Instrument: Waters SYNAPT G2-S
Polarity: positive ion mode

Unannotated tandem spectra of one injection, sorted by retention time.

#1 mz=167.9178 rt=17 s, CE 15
# M/Z,RA
131.932,1000
115.221,894
130.198,864
151.345,864

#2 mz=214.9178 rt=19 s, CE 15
# M/Z,RA
188.843,1000
132.946,879
118.922,780
144.964,633
165.945,576
113.962,485
102.938,424

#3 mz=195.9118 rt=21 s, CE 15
# M/Z,RA
120.954,1000
136.932,598
103.878,359
138.965,314
168.923,284
118.919,269
125.070,224
140.950,224

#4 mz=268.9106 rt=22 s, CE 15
# M/Z,RA
166.931,1000
132.906,951
210.885,836
211.880,426
220.884,410
135.032,394
156.893,361
192.872,361
174.915,344
227.920,312
208.901,295
216.940,295
194.867,279
139.864,262
167.943,262

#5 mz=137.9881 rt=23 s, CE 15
# M/Z,RA
116.974,1000

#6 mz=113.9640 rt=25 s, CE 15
# M/Z,RA
109.189,1000
112.233,1000
105.065,648
107.774,405

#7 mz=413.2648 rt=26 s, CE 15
# M/Z,RA
339.823,1000
311.840,795
313.815,727
216.999,614
358.276,614
205.863,591
332.191,523
357.758,455
357.772,455
254.311,432
295.800,409
312.760,409
357.802,386
413.264,362
243.789,341
283.815,341
294.807,341
249.835,318
267.846,318
291.827,318

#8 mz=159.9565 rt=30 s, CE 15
# M/Z,RA
133.064,1000

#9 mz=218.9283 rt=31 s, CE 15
# M/Z,RA
118.920,1000
201.211,286
124.938,271
136.932,264
166.036,250
164.151,236
190.087,221
112.990,214
182.028,214
130.066,164
148.158,164
107.946,164
179.128,157
147.013,143
188.872,129
133.829,114
151.055,100
194.030,100

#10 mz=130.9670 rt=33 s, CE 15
# M/Z,RA
112.922,1000
122.571,680

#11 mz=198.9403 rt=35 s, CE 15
# M/Z,RA
109.963,1000
140.917,898
125.938,600
110.960,520
176.176,490
165.986,480
116.892,470
112.924,464
156.921,410
114.955,400
137.986,400
108.962,398
162.999,390
182.962,380
161.128,350
158.962,320
124.082,319
138.970,220
130.932,180
141.067,180
149.070,180
154.970,180

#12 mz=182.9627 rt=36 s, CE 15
# M/Z,RA
142.950,1000
160.911,943
149.919,698
173.936,679
138.033,623
109.077,527
136.023,509
126.974,453
149.072,415
158.929,340

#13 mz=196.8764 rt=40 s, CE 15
# M/Z,RA
196.876,1000
137.032,810
164.530,762
180.989,762

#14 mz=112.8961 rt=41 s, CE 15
# M/Z,RA
111.270,1000

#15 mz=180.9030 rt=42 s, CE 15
# M/Z,RA
122.958,1000
114.065,410
137.056,359

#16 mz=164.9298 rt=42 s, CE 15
# M/Z,RA
123.057,1000
151.062,727
108.865,682

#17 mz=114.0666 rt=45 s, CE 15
# M/Z,RA
114.069,1000

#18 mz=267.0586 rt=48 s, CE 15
# M/Z,RA
140.017,1000
136.062,275
122.024,267
166.033,204
139.050,113
112.021,78
149.007,60
121.011,53
208.045,47

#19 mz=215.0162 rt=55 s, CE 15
# M/Z,RA
110.977,1000
104.074,762
118.920,560
139.004,535
144.988,451
170.155,428
114.129,381
136.936,375
200.102,357
136.931,343
120.947,332
153.138,310
158.081,310
187.200,310
140.110,298
165.838,298
118.870,281
103.975,274
124.987,274
207.815,274
156.803,262
173.067,262

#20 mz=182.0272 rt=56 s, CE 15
# M/Z,RA
124.051,1000
154.073,684
126.077,645
170.078,526
145.009,434
128.061,421
137.076,408
123.057,395
125.070,395
109.045,382
138.064,382
114.050,368
121.075,368
136.078,342
123.044,316
137.872,316
125.024,303
124.059,290
127.055,290
138.054,276
133.077,259
148.036,250

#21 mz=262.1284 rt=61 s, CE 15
# M/Z,RA
144.103,1000
262.129,933
119.048,478
201.999,367
114.067,274
120.059,245
221.986,227
136.073,216
149.822,210
220.871,186
110.070,168
138.054,157
191.081,157
124.007,146
131.950,140
128.986,134
136.036,134
147.055,134
109.077,134
243.170,128
138.946,117
149.174,117

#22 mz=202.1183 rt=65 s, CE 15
# M/Z,RA
182.062,1000
160.076,774
112.025,648
112.114,634
157.080,521
143.077,507
143.070,493
102.941,479
135.027,451
124.111,437
130.890,436
124.974,423
126.003,352
158.062,352
129.068,296
130.067,296
158.131,282
100.076,211
168.186,211
169.990,211

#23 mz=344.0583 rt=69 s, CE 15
# M/Z,RA
215.014,1000
224.020,949
135.066,627
344.057,580
206.011,559
118.922,546
186.996,525
267.142,525
124.993,508
157.963,491
194.098,491
136.933,475
263.970,475
208.077,458
229.004,458
124.967,441
140.004,441
314.864,441
162.976,424
227.968,424
152.034,390
214.080,390

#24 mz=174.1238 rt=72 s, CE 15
# M/Z,RA
136.934,1000
174.125,957
133.051,500
108.915,457
118.920,443
116.947,368
129.974,300
106.033,271
159.054,271
161.118,271
109.013,257
133.077,229
132.045,214
139.075,214
163.160,214
130.067,200

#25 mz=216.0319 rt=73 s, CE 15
# M/Z,RA
148.063,1000
119.039,123
136.062,120
136.077,87
119.049,86
136.040,78
136.931,72
118.921,50
187.083,45
133.840,44
135.063,44
186.080,44
147.058,42

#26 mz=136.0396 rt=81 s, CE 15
# M/Z,RA
136.040,1000
122.034,952
111.037,469
110.036,357

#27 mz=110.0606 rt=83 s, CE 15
# M/Z,RA
105.177,1000
108.471,837
104.392,670
100.504,558
105.263,545
102.276,391

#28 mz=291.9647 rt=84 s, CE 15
# M/Z,RA
123.078,1000
152.070,857
167.918,568
216.962,479
162.028,459
212.005,449
189.017,439
107.036,419
200.000,419
193.898,399
190.033,359
103.063,349
144.044,329
208.999,319
162.997,309
181.082,309
209.051,309
111.040,308
121.017,298
146.976,289
194.008,279
132.044,269

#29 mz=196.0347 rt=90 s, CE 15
# M/Z,RA
156.064,1000
141.060,918
137.042,755
134.059,673
151.039,653
144.067,633
136.932,551
169.069,503
124.074,428
134.083,428
179.113,428
142.066,405
107.059,388
153.058,388
150.128,367
123.092,347
132.081,347
146.057,347
182.040,347
181.134,306
109.078,286
112.050,286

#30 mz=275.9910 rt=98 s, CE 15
# M/Z,RA
196.034,1000
197.039,136
201.046,101
201.052,48

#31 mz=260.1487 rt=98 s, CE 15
# M/Z,RA
260.149,1000
199.023,880
153.069,586
138.970,574
157.015,538
102.056,501
141.113,489
161.990,428
162.116,414
159.069,391
117.934,367
171.007,354
130.069,342
144.100,342
178.081,342
169.082,318
219.966,318
236.077,318
115.013,305
174.075,305
201.059,305
205.004,293

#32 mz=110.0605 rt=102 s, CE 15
# M/Z,RA
110.061,1000
109.053,822

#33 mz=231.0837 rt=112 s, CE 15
# M/Z,RA
144.102,1000
152.070,575
110.061,433
200.070,255
173.081,191
150.057,133
231.082,132
107.048,132
186.055,120
134.061,98
216.070,90
133.074,85
214.083,70
110.076,68
109.053,63
133.154,62
146.060,62
114.018,50
169.075,50
172.147,49
198.015,49
187.088,48

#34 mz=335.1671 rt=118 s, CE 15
# M/Z,RA
335.167,1000
130.066,6
120.081,6
161.070,5

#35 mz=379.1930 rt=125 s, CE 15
# M/Z,RA
379.192,1000
123.081,590
254.157,385
317.190,245
187.079,219
235.082,212
130.087,156
318.154,131
206.153,79
105.072,68
269.188,62
206.127,57
171.084,55
188.079,50
124.085,50
204.067,50
249.034,49
152.060,36
206.085,34
114.054,32
299.175,31
175.088,31

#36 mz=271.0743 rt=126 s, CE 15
# M/Z,RA
140.015,1000
105.071,940
148.108,362
191.974,302
158.059,297
111.986,287
131.975,267
158.094,251
133.066,246
133.062,237
152.061,236
191.091,236
189.037,231
108.066,226
211.060,221
151.070,220
226.155,216
186.000,212
128.063,206
159.078,206
258.075,206
177.103,201

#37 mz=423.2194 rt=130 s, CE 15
# M/Z,RA
423.220,1000
251.099,176
215.081,149
249.145,134
173.072,130
248.128,121
247.059,121
248.145,120
249.073,118
385.072,112
251.105,109
308.030,92
248.097,88
177.053,82
300.135,82
219.037,80
196.130,79
247.098,79
223.020,76
250.120,76
211.108,73
251.124,73

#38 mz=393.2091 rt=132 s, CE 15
# M/Z,RA
393.209,1000

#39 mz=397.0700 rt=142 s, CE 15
# M/Z,RA
174.023,1000
117.001,200
218.015,195
248.115,181
208.038,144
147.011,128
175.022,116
144.996,113
145.063,97
270.089,96
187.039,94
176.965,92
223.058,86
204.066,82
180.100,79
222.061,77
176.073,74
233.133,74
248.044,74
225.109,72
175.027,70
104.051,69

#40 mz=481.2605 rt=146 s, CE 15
# M/Z,RA
481.261,1000

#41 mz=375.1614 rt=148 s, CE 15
# M/Z,RA
201.061,1000
188.001,833
286.009,767
132.104,667
171.077,645
213.103,622
110.060,544
237.987,544
126.053,541
217.056,522
375.161,517
273.120,511
316.087,500
171.064,444
260.055,444
365.751,444
199.038,433
152.068,411
155.054,411
176.044,411
207.174,411
261.147,411

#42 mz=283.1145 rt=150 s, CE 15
# M/Z,RA
283.115,1000
151.052,363
183.072,338
167.024,302
227.116,287
127.053,282
200.059,272
231.020,272
196.081,247
203.074,237
172.073,222
164.047,212
222.994,212
123.046,202
172.087,202
175.109,202
131.046,197
176.110,197
181.077,197
269.119,196
124.047,191
270.073,181

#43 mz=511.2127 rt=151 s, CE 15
# M/Z,RA
452.216,1000
511.213,343
453.218,211
153.067,126
394.206,119
246.106,105
394.223,102
395.209,98
195.009,92
267.122,82
177.051,74
106.066,73
195.077,73
336.157,71
453.080,68
272.128,67
451.207,61
151.032,61
191.983,61
204.971,61
259.093,61
228.098,58

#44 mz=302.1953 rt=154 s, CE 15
# M/Z,RA
302.194,1000
144.102,513
203.071,411
223.062,406
241.072,295
147.083,292
287.095,282
212.087,260
229.056,236
103.056,231
199.982,231
177.055,226
139.039,216
213.103,205
153.073,190
218.114,190
134.105,185
155.087,185
159.042,185
286.163,185
181.061,185
197.054,180

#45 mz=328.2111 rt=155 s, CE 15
# M/Z,RA
171.102,1000
157.066,785
137.062,645
244.054,602
154.070,581
115.053,570
172.076,527
219.081,462
163.075,452
177.966,452
216.061,452
102.014,430
151.106,419
185.895,419
288.134,409
174.055,398
208.136,398
316.220,398
235.122,387
282.968,387
178.042,376
193.060,376

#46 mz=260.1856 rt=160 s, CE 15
# M/Z,RA
121.041,1000
179.039,1000
150.070,917
232.097,750
130.068,698
200.040,683
145.104,667
144.044,650
206.059,650
144.080,613
132.080,600
177.071,600
123.064,583
167.074,583
187.071,550
208.020,550
131.075,533
136.076,533
186.090,533
160.077,533
172.074,531
143.071,524

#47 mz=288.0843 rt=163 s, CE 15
# M/Z,RA
143.072,1000
188.074,978
154.064,932
172.076,794
162.029,632
203.001,632
163.995,571
133.067,557
173.076,556
170.061,539
137.022,511
157.103,496
123.045,481
137.061,481
199.787,481
149.058,451
164.106,451
214.093,451
179.078,421
190.136,421
244.135,421
254.111,421

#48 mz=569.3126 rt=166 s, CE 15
# M/Z,RA
569.313,1000

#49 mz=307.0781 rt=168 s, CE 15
# M/Z,RA
163.007,1000
147.984,857
147.011,446
226.969,162
165.019,75
181.017,73
148.990,58
141.972,50
156.056,47
165.996,46

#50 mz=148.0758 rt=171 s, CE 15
# M/Z,RA
107.511,1000
148.078,356
148.072,259

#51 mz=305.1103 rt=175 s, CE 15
# M/Z,RA
305.108,1000
180.066,172
147.015,171
176.022,171
260.089,129
264.101,120
180.072,113
150.092,111
226.963,111
129.064,105
126.949,102
185.026,96
146.026,93
203.035,93
202.089,90
147.982,81
158.060,81
169.057,81
207.085,81
156.079,78
178.084,78
184.055,78

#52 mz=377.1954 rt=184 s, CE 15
# M/Z,RA
377.197,1000
130.089,331
251.087,323
195.046,316
279.036,316
259.202,287
268.098,272
318.052,265
131.090,257
145.019,257
128.043,250
146.104,250
117.063,243
207.100,243
244.091,243
154.050,235
201.160,235
246.038,235
131.050,221
232.050,221
217.014,213
339.128,213

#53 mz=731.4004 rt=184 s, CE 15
# M/Z,RA
731.404,1000
204.089,81
278.927,81
519.214,61
209.002,53
292.997,53
507.261,53
638.257,51
310.064,48
262.998,46
348.186,46
332.115,45
559.229,41
281.117,40
356.965,38
207.068,37
357.050,37
672.277,37
249.019,36
134.980,35
149.977,33
181.055,33

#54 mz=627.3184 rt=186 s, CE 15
# M/Z,RA
627.319,1000
569.314,276
189.055,46
570.318,44
274.144,39
570.308,21
450.177,21
571.317,21
275.150,13

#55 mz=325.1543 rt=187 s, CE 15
# M/Z,RA
209.872,1000
325.158,849
120.081,766
138.027,610
175.867,428
252.105,428
287.000,428
130.066,416
134.975,416
211.880,416
282.044,416
227.883,403
238.088,403
285.121,403
245.126,390
121.065,377
157.898,377
165.091,377
248.106,377
210.874,376
179.087,364
282.116,364

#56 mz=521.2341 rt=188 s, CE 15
# M/Z,RA
345.210,1000
346.206,952
459.552,726
329.175,702
203.070,619
102.091,583
110.059,560
289.110,512
348.189,512
170.093,500
414.259,488
347.111,476
194.119,440
373.029,428
272.122,393
433.124,393
110.956,381
219.128,381
318.070,369
399.937,345
497.329,333
199.025,322

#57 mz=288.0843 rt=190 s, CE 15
# M/Z,RA
126.025,1000
133.001,943
187.088,763
132.997,748
192.074,742
288.088,591
215.082,580
170.138,561
216.010,561
161.028,545
215.128,545
163.076,530
168.060,530
148.054,515
212.869,514
121.066,485
159.067,485
187.991,485
189.900,485
202.979,485
214.087,485
229.881,469

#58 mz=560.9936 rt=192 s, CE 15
# M/Z,RA
473.167,1000
384.114,868
354.653,792
307.101,773
299.830,755
269.189,717
318.981,717
289.123,698
387.183,679
253.194,604
385.167,604
192.033,566
273.970,566
298.966,554
255.152,547
347.354,547
558.526,528
300.139,509
327.013,509
224.152,490
386.128,490
398.181,490

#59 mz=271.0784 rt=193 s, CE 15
# M/Z,RA
159.118,1000
202.090,980
212.119,940
198.091,900
109.050,840
190.975,800
170.095,680
114.971,669
144.084,640
181.032,640
130.066,600
126.950,580
145.077,580
146.896,560
155.061,560
143.019,520
151.114,500
158.842,480
167.087,480
200.959,480
129.071,460
158.059,460

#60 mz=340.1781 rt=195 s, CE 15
# M/Z,RA
131.050,1000
151.042,956
188.070,933
193.053,933
198.022,933
331.166,933
220.038,867
155.087,844
271.336,822
135.046,800
214.017,778
250.312,778
340.179,778
247.117,755
181.052,711
244.030,711
255.073,689
192.856,667
324.905,667
140.111,645
161.082,645
198.064,622

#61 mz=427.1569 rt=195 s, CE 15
# M/Z,RA
251.127,1000
148.080,166
194.016,166
198.022,155
255.034,145
211.907,126
230.927,124
201.859,119
252.122,105
366.240,103
252.164,100
232.113,95
154.964,92
253.145,92
329.821,92
367.178,92
228.042,90
162.063,84
309.072,79
377.073,79
118.971,76
140.070,76

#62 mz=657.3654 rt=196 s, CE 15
# M/Z,RA
657.366,1000

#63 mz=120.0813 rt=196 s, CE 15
# M/Z,RA
103.054,1000
